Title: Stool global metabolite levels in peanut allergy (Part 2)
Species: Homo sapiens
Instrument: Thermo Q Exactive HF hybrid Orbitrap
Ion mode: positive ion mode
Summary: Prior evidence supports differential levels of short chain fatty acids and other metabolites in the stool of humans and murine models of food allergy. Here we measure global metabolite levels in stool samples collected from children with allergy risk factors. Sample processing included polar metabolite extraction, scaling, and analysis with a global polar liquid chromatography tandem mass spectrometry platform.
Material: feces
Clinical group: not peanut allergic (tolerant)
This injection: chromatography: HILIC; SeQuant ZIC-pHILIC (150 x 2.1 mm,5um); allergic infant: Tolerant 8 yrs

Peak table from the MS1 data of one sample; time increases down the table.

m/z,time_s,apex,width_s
180.0658,441,4.7e5,21
104.0712,441,4.3e5,25
199.0830,441,4.3e5,13
144.9825,441,3.2e5,21
138.0190,441,2.9e5,9
194.0810,441,2.8e5,10
190.0980,441,2.3e5,9
171.1496,441,2.2e5,12
228.0853,441,1.8e5,26
184.0609,441,1.7e5,26
176.1284,441,1.3e5,16
129.0549,441,1.3e5,13
186.0763,443,8.1e5,16
173.0923,443,7.9e5,35
132.0738,443,6.5e5,8
182.0678,443,5.9e5,16
196.0971,443,5.8e5,16
210.1341,443,5.4e5,14
156.0771,443,5.1e5,23
239.1381,443,4.6e5,16
213.1240,443,3.9e5,30
279.1717,443,3.8e5,18
309.1794,443,3.7e5,19
200.1288,443,3.0e5,12
169.0971,443,2.5e5,7
194.0819,443,2.3e5,17
209.0929,443,2.2e5,13
249.1253,443,2.0e5,20
225.1241,443,2.0e5,18
182.0452,443,1.9e5,15
157.0612,443,1.9e5,12
100.0763,443,1.8e5,15
268.1386,443,1.7e5,11
248.1136,443,1.7e5,6
269.1142,443,1.5e5,35
232.1286,443,1.4e5,13
217.2120,443,1.4e5,17
270.1437,443,1.3e5,14
639.3420,444,3.9e5,14
139.0981,444,3.3e5,19
